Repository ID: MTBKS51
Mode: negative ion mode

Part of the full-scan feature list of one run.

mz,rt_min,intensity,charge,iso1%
675.280,5.10,5.5e1,-,-
807.244,5.12,5.5e1,1,51
416.100,5.12,1.4e2,-,-
416.105,5.13,1.2e2,-,-
469.202,5.14,1.4e2,-,-
619.233,5.14,7.4e1,-,-
799.200,5.18,6.4e2,1,43
450.085,5.18,6.1e1,-,-
561.002,5.28,1.7e2,-,-
500.141,5.28,5.2e1,-,-
462.065,5.29,4.0e3,-,-
464.080,5.29,1.3e3,-,-
463.085,5.29,1.2e3,-,-
789.216,5.29,1.7e2,1,45
466.087,5.29,1.1e2,-,-
478.079,5.29,1.2e3,1,21
465.091,5.29,2.4e2,-,-
623.156,5.30,6.9e1,-,-
677.119,5.33,5.4e1,-,-
500.153,5.41,8.1e1,-,-
417.155,5.41,6.5e1,-,-
385.121,5.43,6.3e1,-,-
591.165,5.44,5.4e2,1,36
419.088,5.45,5.4e1,-,-
492.101,5.71,1.6e2,1,30
508.090,5.72,2.3e2,1,25
521.126,5.72,5.1e1,-,-
508.095,5.72,2.3e2,1,25
591.163,5.75,1.1e3,1,31
736.085,5.76,9.3e1,1,35
464.104,5.86,1.3e2,-,-
464.099,5.87,1.1e2,-,-
589.261,5.95,6.5e1,-,-
633.255,5.96,8.3e1,1,42
1110.366,5.98,6.8e1,1,49
1094.373,5.99,1.1e2,1,54
617.260,5.99,9.0e1,-,-
573.268,5.99,8.1e1,1,37
478.095,6.00,2.6e3,-,-
477.091,6.00,2.5e3,-,-
575.023,6.00,3.7e2,1,30
493.103,6.00,3.1e2,-,-
953.216,6.00,2.8e2,1,46
1006.129,6.00,2.1e2,-,-
556.061,6.00,1.7e2,-,-
975.200,6.00,1.0e2,1,42
476.619,6.00,8.2e1,-,-
1008.130,6.00,8.0e1,1,82
476.756,6.00,8.0e1,-,-
969.219,6.00,5.8e1,-,-
546.071,6.00,5.7e1,-,-
476.068,6.00,4.8e3,-,-
479.111,6.00,3.7e2,-,-
480.102,6.00,1.8e2,-,-
998.268,6.00,9.0e1,-,-
547.034,6.00,7.4e1,-,-
529.022,6.00,6.1e1,-,-
518.074,6.00,5.0e1,-,-
494.098,6.02,2.9e2,-,-
116.927,6.04,7.3e1,-,-
578.027,6.04,5.0e1,-,-
492.095,6.05,1.4e3,-,-
430.115,6.05,7.2e1,-,-
591.166,6.06,1.7e2,1,35
591.014,6.07,5.1e1,-,-
623.192,6.48,1.3e2,-,-
645.253,6.67,1.5e2,1,37
601.260,6.67,1.1e2,1,34
444.136,6.78,1.2e2,-,-
479.246,6.85,1.1e2,1,33
530.083,8.96,2.0e2,1,35
115.919,10.44,5.1e1,-,-
115.920,10.96,5.9e1,-,-
265.146,11.42,1.3e2,-,-
265.145,11.70,8.7e1,-,-
115.921,12.40,7.2e1,-,-
311.165,12.66,6.0e1,-,-
485.275,12.77,5.4e1,-,-
311.164,12.96,5.2e1,-,-
485.281,12.99,7.0e1,1,35
485.275,13.08,6.4e1,-,-
485.279,13.31,7.4e1,-,-
100.932,13.63,5.8e1,-,-
325.184,14.37,6.5e1,-,-
134.896,14.44,6.2e1,-,-
655.416,14.62,8.0e1,1,47
325.182,14.74,6.2e1,-,-
405.268,14.96,5.3e1,-,-
199.848,15.00,5.4e1,-,-
293.174,15.09,5.6e1,-,-
325.184,15.11,6.4e1,-,-
293.178,15.20,5.7e1,-,-
293.174,15.28,6.2e1,-,-
117.925,15.34,8.1e1,-,-
116.923,15.35,3.8e2,-,-
216.849,15.41,5.4e1,-,-
216.853,15.47,5.5e1,-,-
125.928,15.57,5.0e1,-,-
355.154,15.84,5.7e1,-,-
199.850,15.87,8.2e1,-,-
467.312,15.95,1.9e2,1,37
199.847,15.96,7.9e1,-,-
200.856,16.08,1.1e2,-,-
117.923,16.11,6.3e1,-,-
199.852,16.21,7.1e1,-,-
683.498,16.24,2.2e2,1,49
199.848,16.26,7.5e1,-,-
684.501,16.30,1.1e2,-,-
199.846,16.32,6.8e1,-,-
741.416,16.32,5.4e1,-,-
200.857,16.33,9.7e1,-,-
572.424,16.35,3.5e2,1,39
199.849,16.38,7.3e1,-,-
117.924,16.38,6.0e1,-,-
684.494,16.41,5.4e1,-,-
199.851,16.42,6.5e1,-,-
423.320,16.44,7.4e1,-,-
495.307,16.45,2.4e2,1,37
405.264,16.46,1.4e2,-,-
523.340,16.53,7.7e1,-,-
405.268,16.54,1.3e2,-,-
197.808,16.55,5.4e1,-,-
451.315,16.58,8.7e2,1,31
451.321,16.78,9.4e1,-,-
915.593,16.78,5.7e1,-,-
451.318,16.89,8.5e1,-,-
437.336,16.90,5.5e2,1,30
791.484,16.98,3.9e2,1,42
719.432,16.98,8.1e1,1,55
679.401,16.98,7.7e1,-,-
115.915,17.03,4.8e2,-,-
495.338,17.03,1.2e2,1,50
465.328,17.05,1.6e3,1,35
199.849,17.07,1.3e2,-,-
234.818,17.07,8.7e1,-,-
218.822,17.07,6.8e1,-,-
479.310,17.08,2.0e2,1,36
697.518,17.10,5.2e1,-,-
218.825,17.11,5.5e1,-,-
200.855,17.12,1.3e2,-,-
117.924,17.13,6.6e1,-,-
481.326,17.15,5.0e2,1,33
218.821,17.18,5.5e1,-,-
451.349,17.19,6.7e2,1,35
113.925,17.23,5.2e1,-,-
669.516,17.24,2.4e2,1,46
405.264,17.25,1.8e2,-,-
479.345,17.25,1.4e2,-,-
101.931,17.30,5.5e1,-,-
406.265,17.30,5.0e1,-,-
135.894,17.31,5.4e1,-,-
234.818,17.32,7.5e1,-,-
218.824,17.34,5.9e1,-,-
112.984,17.36,1.3e2,-,-
697.504,17.37,7.5e1,-,-
699.488,17.39,6.4e1,1,47
234.820,17.40,6.0e1,-,-
136.890,17.41,1.4e2,-,-
467.318,17.45,7.3e1,-,-
481.334,17.45,6.1e1,-,-
481.326,17.48,6.5e1,-,-
819.513,17.49,8.4e1,-,-
134.891,17.53,3.1e2,-,-
465.357,17.53,1.6e2,1,31
234.817,17.53,7.1e1,-,-
199.849,17.57,9.7e1,-,-
670.487,17.57,7.1e1,-,-
100.930,17.58,2.7e2,-,-
223.797,17.60,5.6e1,-,-
214.830,17.60,5.6e1,-,-
123.902,17.61,7.9e1,-,-
132.868,17.61,6.4e1,-,-
125.899,17.61,6.4e1,-,-
134.862,17.61,5.7e1,-,-
114.936,17.61,5.2e1,-,-
405.262,17.62,2.4e2,-,-
406.266,17.65,6.6e1,-,-
465.332,17.65,5.9e1,-,-
697.477,17.70,2.1e2,1,61
199.851,17.72,6.8e1,-,-
144.922,17.76,6.2e1,-,-
117.922,17.79,5.8e1,-,-
178.862,17.82,6.7e2,-,-
146.899,17.82,4.9e2,-,-
104.908,17.82,3.1e2,-,-
114.939,17.82,2.8e2,-,-
800.566,17.82,1.3e2,-,-
738.601,17.82,1.1e2,-,-
157.929,17.82,1.1e2,-,-
182.857,17.83,5.9e2,-,-
136.869,17.83,5.1e2,-,-
138.867,17.83,4.4e2,-,-
170.832,17.83,4.0e2,-,-
324.758,17.83,2.6e2,-,-
184.856,17.83,2.3e2,-,-
140.867,17.83,1.8e2,-,-
145.931,17.83,7.7e1,-,-
172.829,17.83,5.9e2,-,-
174.826,17.83,3.2e2,-,-
168.835,17.84,2.9e2,-,-
